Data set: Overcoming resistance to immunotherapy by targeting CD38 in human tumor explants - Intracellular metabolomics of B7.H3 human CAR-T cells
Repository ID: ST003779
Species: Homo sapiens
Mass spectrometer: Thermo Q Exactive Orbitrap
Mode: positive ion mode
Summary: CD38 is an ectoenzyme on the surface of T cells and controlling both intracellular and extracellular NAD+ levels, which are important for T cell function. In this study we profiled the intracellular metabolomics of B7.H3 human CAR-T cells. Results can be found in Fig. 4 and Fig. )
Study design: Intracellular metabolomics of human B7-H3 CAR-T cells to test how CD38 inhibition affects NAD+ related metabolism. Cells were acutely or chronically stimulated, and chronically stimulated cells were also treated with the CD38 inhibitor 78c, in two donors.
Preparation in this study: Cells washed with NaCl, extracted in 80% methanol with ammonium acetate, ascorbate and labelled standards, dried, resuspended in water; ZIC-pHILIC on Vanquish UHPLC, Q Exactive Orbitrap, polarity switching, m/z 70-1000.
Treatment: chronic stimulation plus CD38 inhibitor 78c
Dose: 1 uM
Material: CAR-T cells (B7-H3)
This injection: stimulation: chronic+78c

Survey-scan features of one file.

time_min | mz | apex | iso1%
5.77 | 191.130 | 3.5e5 | -
5.77 | 210.135 | 3.5e5 | -
5.77 | 100.051 | 3.4e5 | -
5.77 | 108.056 | 3.4e5 | -
5.77 | 255.136 | 3.4e5 | -
5.77 | 272.125 | 3.3e5 | -
5.77 | 176.082 | 3.3e5 | -
5.77 | 172.072 | 3.3e5 | -
5.77 | 186.088 | 3.2e5 | -
5.77 | 198.124 | 3.2e5 | -
5.77 | 271.130 | 3.2e5 | -
5.77 | 221.140 | 3.2e5 | -
5.77 | 237.135 | 3.2e5 | -
5.77 | 192.114 | 3.1e5 | -
5.77 | 166.109 | 3.0e5 | -
5.77 | 154.061 | 2.9e5 | -
5.77 | 249.135 | 2.9e5 | -
5.77 | 186.124 | 2.8e5 | -
5.77 | 204.114 | 2.7e5 | -
5.77 | 264.108 | 2.7e5 | -
5.77 | 201.114 | 2.7e5 | -
5.77 | 290.135 | 2.7e5 | -
5.77 | 150.078 | 2.7e5 | -
5.77 | 313.151 | 2.6e5 | -
5.77 | 239.114 | 2.5e5 | -
5.77 | 244.130 | 2.5e5 | -
5.77 | 115.050 | 2.5e5 | -
5.77 | 332.146 | 2.4e5 | -
5.77 | 200.093 | 2.4e5 | -
5.79 | 217.119 | 1.9e6 | 11
5.79 | 144.102 | 1.9e6 | -
5.79 | 126.103 | 1.2e6 | -
5.79 | 275.124 | 8.8e5 | -
5.79 | 234.918 | 2.7e5 | -
5.79 | 225.099 | 2.4e5 | -
5.81 | 85.076 | 2.3e6 | -
5.81 | 103.087 | 1.4e6 | -
5.83 | 211.012 | 4.0e5 | -
5.83 | 320.109 | 3.5e5 | -
5.85 | 112.051 | 1.2e6 | -
5.85 | 257.150 | 2.7e5 | -
5.87 | 158.045 | 1.2e6 | -
5.87 | 127.062 | 8.2e5 | -
5.87 | 200.056 | 2.6e5 | -
5.89 | 203.055 | 1.6e6 | 9
5.89 | 185.045 | 3.8e5 | -
5.89 | 190.071 | 2.9e5 | -
5.89 | 106.086 | 2.8e5 | -
5.90 | 130.087 | 4.1e5 | -
5.90 | 184.064 | 3.3e5 | -
5.90 | 236.064 | 2.6e5 | -
5.92 | 190.083 | 9.9e5 | -
5.92 | 160.134 | 8.5e5 | -
5.92 | 187.072 | 7.2e5 | -
5.92 | 155.045 | 4.1e5 | -
5.94 | 138.116 | 2.3e6 | -
5.94 | 215.067 | 2.3e6 | 10
5.94 | 304.151 | 1.5e6 | 13
5.94 | 196.109 | 9.0e5 | -
5.94 | 118.081 | 8.6e5 | -
5.94 | 118.080 | 3.3e5 | -
5.96 | 138.122 | 4.5e5 | -
5.96 | 134.118 | 3.1e5 | -
5.96 | 116.071 | 2.8e5 | -
5.98 | 137.046 | 1.4e6 | -
5.98 | 195.077 | 7.3e5 | -
5.98 | 377.251 | 5.5e5 | -
5.98 | 239.067 | 4.8e5 | -
5.98 | 173.129 | 3.3e5 | -
5.98 | 370.234 | 3.1e5 | -
5.98 | 74.087 | 2.6e5 | -
5.98 | 291.070 | 2.5e5 | -
6.00 | 278.087 | 3.6e5 | -
6.00 | 269.088 | 3.1e5 | -
6.02 | 232.101 | 1.9e6 | -
6.02 | 259.093 | 3.9e5 | -
6.02 | 338.342 | 2.7e5 | -
6.04 | 133.072 | 1.9e6 | -
6.04 | 118.083 | 1.1e6 | -
6.04 | 118.053 | 3.6e5 | -
6.10 | 140.068 | 1.0e6 | -
6.10 | 185.165 | 5.5e5 | -
6.10 | 178.071 | 4.1e5 | -
6.10 | 251.103 | 2.5e5 | -
6.10 | 118.073 | 2.4e5 | -
6.16 | 277.103 | 1.7e6 | 14
6.16 | 248.150 | 3.3e5 | -
6.18 | 90.066 | 1.6e6 | -
6.18 | 228.098 | 1.1e6 | -
6.18 | 171.028 | 5.8e5 | -
6.18 | 156.051 | 2.9e5 | -
6.20 | 331.114 | 7.4e5 | -
6.20 | 276.119 | 3.7e5 | -
6.20 | 327.103 | 2.7e5 | -
6.22 | 239.087 | 7.1e5 | -
6.22 | 223.108 | 2.7e5 | -
6.24 | 113.035 | 2.7e5 | -
6.24 | 217.104 | 2.7e5 | -
6.25 | 328.121 | 1.2e6 | -
6.25 | 292.114 | 2.4e5 | -
6.27 | 137.082 | 2.1e6 | -
6.27 | 151.098 | 1.5e6 | -
6.27 | 123.067 | 1.2e6 | -
6.27 | 179.093 | 1.2e6 | -
6.27 | 193.109 | 1.1e6 | -
6.27 | 170.093 | 9.6e5 | -
6.27 | 175.098 | 9.3e5 | -
6.27 | 155.093 | 9.0e5 | -
6.27 | 167.093 | 8.8e5 | -
6.27 | 194.104 | 7.7e5 | -
6.27 | 181.109 | 7.3e5 | -
6.27 | 156.079 | 7.2e5 | -
6.27 | 169.109 | 7.1e5 | -
6.27 | 220.120 | 6.9e5 | -
6.27 | 164.093 | 6.4e5 | -
6.27 | 208.120 | 6.3e5 | -
6.27 | 178.109 | 6.3e5 | -
6.27 | 141.077 | 6.2e5 | -
6.27 | 177.114 | 6.2e5 | -
6.27 | 165.078 | 6.1e5 | -
6.27 | 168.114 | 6.1e5 | -
6.27 | 102.066 | 6.1e5 | -
6.27 | 139.098 | 5.8e5 | -
6.27 | 117.066 | 5.5e5 | -
6.27 | 142.061 | 5.3e5 | -
6.27 | 191.093 | 5.1e5 | -
6.27 | 161.083 | 5.1e5 | -
6.27 | 232.120 | 5.1e5 | -
6.27 | 187.098 | 5.0e5 | -
6.27 | 145.097 | 4.9e5 | -
6.27 | 144.114 | 4.8e5 | -
6.27 | 153.114 | 4.7e5 | -
6.27 | 197.104 | 4.5e5 | -
6.27 | 233.114 | 4.2e5 | -
6.27 | 234.135 | 3.9e5 | -
6.27 | 183.124 | 3.7e5 | -
6.27 | 130.098 | 3.7e5 | -
6.27 | 173.082 | 3.6e5 | -
6.27 | 192.125 | 3.1e5 | -
6.27 | 158.093 | 2.9e5 | -
6.27 | 246.135 | 2.8e5 | -
6.27 | 180.114 | 2.8e5 | -
6.27 | 188.103 | 2.7e5 | -
6.27 | 221.104 | 2.6e5 | -
6.27 | 113.082 | 2.6e5 | -
6.27 | 251.125 | 2.4e5 | -
6.27 | 228.124 | 2.4e5 | -
6.29 | 156.081 | 2.7e5 | -
6.31 | 185.065 | 1.3e6 | -
6.31 | 162.113 | 5.4e5 | -
6.31 | 158.077 | 4.5e5 | -
6.31 | 146.060 | 2.7e5 | -
6.33 | 133.032 | 2.1e6 | 7
6.33 | 140.045 | 1.1e6 | -
6.33 | 107.066 | 8.0e5 | -
6.33 | 157.072 | 7.6e5 | -
6.33 | 145.072 | 5.5e5 | -
6.33 | 104.053 | 4.5e5 | -
6.33 | 185.056 | 4.2e5 | -
6.33 | 282.120 | 3.9e5 | -
6.33 | 157.079 | 2.3e5 | -
6.35 | 155.075 | 5.6e5 | -
6.35 | 307.077 | 4.9e5 | -
6.37 | 156.066 | 5.3e5 | -
6.37 | 134.072 | 2.7e5 | -
6.37 | 203.095 | 2.5e5 | -
6.39 | 138.055 | 9.8e5 | -
6.39 | 253.080 | 8.3e5 | -
6.39 | 157.097 | 6.8e5 | -
6.39 | 85.076 | 4.0e5 | -
6.39 | 107.061 | 3.9e5 | -
6.39 | 200.036 | 2.8e5 | -
6.39 | 204.100 | 2.8e5 | -
6.41 | 254.187 | 3.5e5 | -
6.41 | 156.078 | 3.5e5 | -
6.41 | 203.111 | 2.4e5 | -
6.43 | 217.119 | 6.1e5 | -
6.45 | 161.165 | 2.7e5 | -
6.45 | 143.101 | 2.6e5 | -
6.49 | 118.123 | 1.3e6 | -
6.49 | 87.044 | 1.2e6 | -
6.49 | 273.108 | 7.0e5 | -
6.49 | 138.077 | 3.1e5 | -
6.49 | 231.124 | 3.1e5 | -
6.51 | 178.123 | 1.2e6 | 13
6.51 | 90.092 | 8.7e5 | -
6.51 | 104.107 | 8.0e5 | -
6.51 | 212.056 | 6.3e5 | -
6.51 | 208.108 | 4.1e5 | -
6.53 | 112.051 | 9.5e5 | -
6.53 | 72.045 | 4.6e5 | -
6.55 | 263.124 | 6.3e5 | -
6.55 | 147.077 | 2.5e5 | -
6.57 | 189.087 | 1.7e6 | 8
6.57 | 221.114 | 1.3e6 | -
6.57 | 113.108 | 7.9e5 | -
6.57 | 230.103 | 7.7e5 | -
6.57 | 244.093 | 5.2e5 | -
6.57 | 243.096 | 4.3e5 | -
6.57 | 297.108 | 4.2e5 | -
6.57 | 216.098 | 2.8e5 | -
6.57 | 144.928 | 2.5e5 | -
6.68 | 137.071 | 1.3e6 | -
6.68 | 146.981 | 1.3e6 | -
6.68 | 177.088 | 7.4e5 | -
6.68 | 261.109 | 5.2e5 | -
6.68 | 165.103 | 4.9e5 | -
6.68 | 121.076 | 4.0e5 | -
6.68 | 269.114 | 2.8e5 | -
6.68 | 204.135 | 2.7e5 | -
6.70 | 128.954 | 2.3e6 | -
6.70 | 186.160 | 1.5e6 | -
6.70 | 214.119 | 1.2e6 | 12
6.70 | 74.060 | 5.6e5 | -
6.70 | 131.082 | 5.1e5 | -
6.70 | 255.109 | 3.1e5 | -
6.72 | 129.066 | 3.9e5 | -
6.74 | 225.135 | 1.5e6 | 10
6.74 | 102.092 | 2.6e5 | -
6.76 | 205.105 | 1.4e6 | -
6.76 | 145.072 | 7.5e5 | -
6.78 | 152.057 | 5.8e5 | -
6.78 | 133.072 | 5.5e5 | -
6.82 | 146.045 | 7.0e5 | -
6.82 | 200.053 | 7.0e5 | -
6.82 | 104.993 | 3.8e5 | -
6.82 | 134.081 | 3.1e5 | -
6.84 | 160.097 | 6.9e5 | -
6.84 | 101.108 | 2.8e5 | -
6.84 | 249.135 | 2.7e5 | -
6.86 | 457.144 | 2.9e5 | -
6.88 | 148.097 | 3.4e5 | -
6.90 | 243.061 | 7.8e5 | -
6.90 | 188.056 | 6.6e5 | -
6.90 | 218.988 | 6.4e5 | -
6.90 | 198.124 | 3.7e5 | -
6.90 | 132.095 | 2.7e5 | -
6.92 | 203.139 | 4.8e5 | -
6.94 | 181.029 | 8.3e5 | -
6.96 | 165.051 | 1.5e6 | 11
6.96 | 129.103 | 8.5e5 | -
6.96 | 328.161 | 6.5e5 | -
6.96 | 225.087 | 5.5e5 | -
6.96 | 170.129 | 5.4e5 | -
6.96 | 276.119 | 4.2e5 | -
6.96 | 190.083 | 3.7e5 | -
6.96 | 164.092 | 3.7e5 | -
6.96 | 241.119 | 3.2e5 | -
6.98 | 196.004 | 7.2e5 | -
6.98 | 125.035 | 5.1e5 | -
6.98 | 211.012 | 5.0e5 | -
6.98 | 157.134 | 3.1e5 | -
6.98 | 268.999 | 2.7e5 | -
6.98 | 236.064 | 2.6e5 | -
7.00 | 267.109 | 1.2e6 | -
7.00 | 361.125 | 2.3e5 | -
7.02 | 280.139 | 2.0e6 | 15
7.02 | 322.104 | 1.5e6 | -
7.02 | 331.064 | 1.5e6 | -
7.02 | 201.040 | 1.4e6 | -
7.02 | 130.087 | 1.3e6 | -
7.02 | 262.129 | 1.1e6 | -
7.02 | 239.107 | 1.0e6 | 15
7.02 | 272.088 | 5.4e5 | -
7.02 | 267.060 | 4.4e5 | -
7.02 | 328.114 | 4.3e5 | -
7.02 | 362.147 | 4.2e5 | -
7.02 | 147.092 | 4.2e5 | -
7.02 | 140.002 | 3.7e5 | -
7.02 | 240.171 | 3.5e5 | -
7.02 | 183.029 | 2.6e5 | -
7.04 | 220.082 | 2.1e6 | -
7.04 | 124.063 | 1.9e6 | -
7.04 | 323.088 | 1.5e6 | 20
7.04 | 199.072 | 1.5e6 | -
7.04 | 289.103 | 1.5e6 | -
7.04 | 214.083 | 1.4e6 | -
7.04 | 317.098 | 1.4e6 | -
7.04 | 284.134 | 8.4e5 | -
7.04 | 222.098 | 7.9e5 | -
7.04 | 274.140 | 6.9e5 | -
7.04 | 300.057 | 6.4e5 | -
7.04 | 285.120 | 5.8e5 | -
7.04 | 319.052 | 5.7e5 | -
7.04 | 312.120 | 5.3e5 | -
7.04 | 428.142 | 5.3e5 | -
7.04 | 387.104 | 4.6e5 | -
7.04 | 144.066 | 4.2e5 | -
7.04 | 244.129 | 3.7e5 | -
7.04 | 246.074 | 3.6e5 | -
7.04 | 193.009 | 3.6e5 | -
7.04 | 262.093 | 3.5e5 | -
7.04 | 242.065 | 3.4e5 | -
7.04 | 404.130 | 3.4e5 | -
7.04 | 267.098 | 2.9e5 | -
7.04 | 357.141 | 2.8e5 | -
7.06 | 186.040 | 2.3e6 | 10
7.06 | 171.077 | 2.1e6 | -
7.06 | 121.076 | 1.8e6 | -
7.06 | 353.119 | 1.7e6 | 15
7.06 | 149.071 | 1.6e6 | -
7.06 | 172.024 | 1.3e6 | -
7.06 | 386.120 | 1.2e6 | 12
7.06 | 140.048 | 1.2e6 | -
7.06 | 109.040 | 1.2e6 | -
7.06 | 195.077 | 1.1e6 | 15
7.06 | 273.072 | 1.1e6 | -
7.06 | 296.098 | 1.1e6 | -
7.06 | 295.115 | 9.6e5 | -
7.06 | 354.103 | 9.2e5 | -
7.06 | 295.129 | 9.0e5 | -
7.06 | 259.093 | 8.7e5 | -
7.06 | 316.114 | 8.3e5 | -
7.06 | 375.103 | 8.1e5 | -
7.06 | 239.067 | 7.9e5 | -
7.06 | 274.080 | 7.9e5 | -
7.06 | 467.181 | 7.4e5 | -
7.06 | 126.055 | 6.5e5 | -
7.06 | 357.093 | 6.3e5 | -
7.06 | 227.067 | 6.0e5 | -
7.06 | 224.077 | 5.9e5 | -
7.06 | 238.083 | 5.7e5 | -
7.06 | 206.066 | 5.5e5 | -
7.06 | 298.054 | 5.3e5 | -
7.06 | 286.104 | 5.2e5 | -
7.06 | 401.072 | 5.1e5 | -
7.06 | 151.087 | 5.0e5 | -
7.06 | 192.051 | 4.9e5 | -
7.06 | 241.082 | 4.8e5 | -
7.06 | 113.035 | 4.7e5 | -
7.06 | 108.068 | 4.7e5 | -
7.06 | 211.072 | 4.6e5 | -
7.06 | 244.082 | 4.5e5 | -
7.06 | 297.070 | 4.5e5 | -
7.06 | 261.145 | 4.4e5 | -
7.06 | 359.109 | 4.2e5 | -
7.06 | 279.059 | 4.2e5 | -
7.06 | 114.055 | 4.1e5 | -
7.06 | 296.088 | 4.1e5 | -
7.06 | 174.040 | 4.1e5 | -
7.06 | 194.093 | 4.1e5 | -
7.06 | 233.066 | 3.9e5 | -
7.06 | 271.092 | 3.9e5 | -
7.06 | 298.104 | 3.9e5 | -
7.06 | 338.099 | 3.8e5 | -
7.06 | 271.104 | 3.7e5 | -
7.06 | 333.093 | 3.5e5 | -
7.06 | 297.108 | 3.4e5 | -
7.06 | 107.061 | 3.4e5 | -
7.06 | 274.104 | 3.4e5 | -
7.06 | 313.067 | 3.2e5 | -
7.06 | 272.124 | 3.2e5 | -
7.06 | 270.059 | 3.2e5 | -
7.06 | 258.074 | 3.1e5 | -
7.06 | 216.051 | 3.0e5 | -
7.06 | 311.099 | 2.9e5 | -
7.06 | 258.061 | 2.9e5 | -
7.06 | 156.029 | 2.7e5 | -
7.06 | 303.119 | 2.6e5 | -
7.06 | 335.109 | 2.5e5 | -
7.06 | 268.093 | 2.5e5 | -
7.07 | 230.114 | 1.5e6 | -
7.07 | 391.088 | 1.4e6 | -
7.07 | 194.066 | 6.0e5 | -
7.07 | 174.076 | 5.3e5 | -
7.07 | 184.072 | 5.3e5 | -
7.07 | 314.135 | 5.1e5 | -
7.07 | 155.045 | 4.4e5 | -
7.07 | 248.077 | 4.4e5 | -
7.07 | 192.087 | 4.1e5 | -
7.07 | 328.078 | 4.0e5 | -
7.07 | 201.051 | 3.9e5 | -
7.07 | 341.098 | 3.9e5 | -
7.07 | 180.077 | 3.9e5 | -
7.07 | 186.124 | 3.5e5 | -
7.07 | 368.109 | 3.2e5 | -
7.07 | 278.114 | 3.0e5 | -
7.07 | 310.067 | 2.9e5 | -
7.07 | 203.122 | 2.8e5 | -
7.07 | 323.107 | 2.7e5 | -
7.07 | 260.077 | 2.6e5 | -
7.07 | 231.062 | 2.4e5 | -
7.09 | 228.098 | 1.9e6 | 14
7.09 | 139.045 | 9.3e5 | -
7.09 | 296.149 | 4.9e5 | -
7.09 | 279.098 | 4.3e5 | -
7.09 | 414.115 | 4.3e5 | -
7.09 | 206.090 | 3.1e5 | -
7.09 | 290.135 | 3.1e5 | -
7.09 | 266.114 | 2.9e5 | -
7.09 | 197.056 | 2.7e5 | -
7.09 | 158.045 | 2.5e5 | -
7.11 | 294.082 | 2.8e5 | -
7.13 | 179.043 | 4.3e5 | -
7.13 | 171.040 | 4.1e5 | -
7.13 | 158.058 | 2.9e5 | -
7.15 | 103.039 | 2.1e6 | -
7.15 | 292.114 | 1.9e6 | 14
7.15 | 187.108 | 1.0e6 | -
7.15 | 110.072 | 4.5e5 | -
